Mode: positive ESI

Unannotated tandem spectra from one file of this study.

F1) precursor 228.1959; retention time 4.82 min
mz 228.196 intens 999

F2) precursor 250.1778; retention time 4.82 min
mz 228.196 intens 420; mz 250.178 intens 999

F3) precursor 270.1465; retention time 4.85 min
mz 270.147 intens 999

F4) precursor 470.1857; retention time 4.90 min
mz 448.204 intens 999; mz 449.207 intens 312; mz 470.186 intens 617

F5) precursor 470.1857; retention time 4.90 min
mz 381.138 intens 396; mz 425.128 intens 310; mz 470.186 intens 999

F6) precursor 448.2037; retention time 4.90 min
mz 147.081 intens 999; mz 283.052 intens 140; mz 403.146 intens 911; mz 448.204 intens 571

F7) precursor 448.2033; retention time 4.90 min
mz 147.081 intens 999; mz 283.052 intens 141; mz 403.146 intens 936; mz 448.203 intens 559

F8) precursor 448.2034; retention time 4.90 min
mz 147.081 intens 999; mz 283.052 intens 137; mz 403.146 intens 887; mz 448.204 intens 461

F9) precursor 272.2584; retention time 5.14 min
mz 272.258 intens 999

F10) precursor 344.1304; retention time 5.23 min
mz 155.070 intens 132; mz 163.028 intens 17; mz 251.080 intens 77; mz 273.064 intens 40; mz 322.117 intens 26; mz 344.130 intens 999

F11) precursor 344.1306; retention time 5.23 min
mz 155.071 intens 138; mz 163.028 intens 15; mz 181.062 intens 15; mz 251.081 intens 77; mz 273.065 intens 44; mz 322.118 intens 31; mz 344.131 intens 999

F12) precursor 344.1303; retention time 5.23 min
mz 318.300 intens 999; mz 319.304 intens 189; mz 344.130 intens 417

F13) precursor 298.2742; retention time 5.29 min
mz 298.274 intens 999

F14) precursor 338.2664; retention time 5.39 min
mz 338.267 intens 999

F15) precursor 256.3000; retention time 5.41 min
mz 60.081 intens 42; mz 256.300 intens 999

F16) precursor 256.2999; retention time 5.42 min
mz 60.081 intens 37; mz 256.300 intens 999

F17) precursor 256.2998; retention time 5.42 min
mz 256.300 intens 999

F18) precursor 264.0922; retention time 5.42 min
mz 147.081 intens 545; mz 252.584 intens 202; mz 261.590 intens 999

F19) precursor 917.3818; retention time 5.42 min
mz 381.138 intens 300; mz 425.127 intens 48; mz 470.185 intens 999

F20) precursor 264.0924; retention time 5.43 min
mz 147.081 intens 607; mz 252.584 intens 249; mz 261.590 intens 999; mz 262.092 intens 154

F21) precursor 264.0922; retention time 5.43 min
mz 147.081 intens 556; mz 252.584 intens 229; mz 261.590 intens 999

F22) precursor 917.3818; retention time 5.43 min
mz 381.138 intens 302; mz 425.128 intens 49; mz 470.186 intens 999

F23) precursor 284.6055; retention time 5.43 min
mz 119.086 intens 85; mz 147.081 intens 999; mz 253.086 intens 107; mz 259.019 intens 108; mz 262.091 intens 418; mz 264.092 intens 176; mz 273.098 intens 335; mz 277.030 intens 358

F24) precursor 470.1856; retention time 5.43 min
mz 268.131 intens 29; mz 381.138 intens 294; mz 425.127 intens 165; mz 470.185 intens 999

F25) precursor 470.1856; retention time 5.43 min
mz 268.131 intens 44; mz 381.138 intens 200; mz 425.127 intens 127; mz 470.185 intens 999

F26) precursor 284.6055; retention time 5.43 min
mz 147.081 intens 999; mz 253.086 intens 104; mz 259.019 intens 106; mz 262.091 intens 358; mz 264.092 intens 143; mz 273.098 intens 300; mz 277.030 intens 333

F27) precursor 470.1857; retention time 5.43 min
mz 268.131 intens 42; mz 381.138 intens 220; mz 425.128 intens 131; mz 470.186 intens 999

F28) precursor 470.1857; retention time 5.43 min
mz 268.131 intens 28; mz 381.138 intens 284; mz 425.127 intens 166; mz 470.185 intens 999

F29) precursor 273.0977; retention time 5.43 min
mz 94.045 intens 47; mz 97.991 intens 93; mz 102.034 intens 999; mz 110.020 intens 249; mz 111.020 intens 94; mz 111.039 intens 342; mz 113.964 intens 49; mz 125.986 intens 177; mz 139.018 intens 94; mz 145.035 intens 56; mz 147.031 intens 58; mz 154.990 intens 112; mz 167.013 intens 313; mz 182.985 intens 42; mz 184.003 intens 80; mz 256.300 intens 493; mz 257.303 intens 87; mz 264.092 intens 115; mz 273.098 intens 86

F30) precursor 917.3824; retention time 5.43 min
mz 381.138 intens 326; mz 425.128 intens 48; mz 470.186 intens 999

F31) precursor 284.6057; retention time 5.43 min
mz 264.092 intens 675; mz 284.606 intens 999

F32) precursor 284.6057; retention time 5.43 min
mz 119.086 intens 84; mz 147.081 intens 999; mz 253.086 intens 83; mz 259.020 intens 102; mz 262.091 intens 364; mz 264.092 intens 139; mz 273.098 intens 314; mz 277.030 intens 325

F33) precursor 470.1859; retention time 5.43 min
mz 256.300 intens 304; mz 257.303 intens 54; mz 264.092 intens 47; mz 448.204 intens 618; mz 449.207 intens 185; mz 450.210 intens 29; mz 470.186 intens 999

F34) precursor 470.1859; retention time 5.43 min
mz 268.131 intens 37; mz 381.138 intens 226; mz 425.128 intens 142; mz 470.186 intens 999

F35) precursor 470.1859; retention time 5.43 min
mz 268.131 intens 30; mz 381.138 intens 301; mz 425.128 intens 174; mz 470.186 intens 999

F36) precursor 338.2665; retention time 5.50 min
mz 298.274 intens 382; mz 338.266 intens 999

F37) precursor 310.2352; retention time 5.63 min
mz 310.235 intens 999

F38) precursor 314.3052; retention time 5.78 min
mz 314.305 intens 999

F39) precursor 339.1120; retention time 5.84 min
mz 147.081 intens 367; mz 339.112 intens 999

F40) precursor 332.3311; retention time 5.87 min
mz 330.337 intens 935; mz 332.331 intens 999
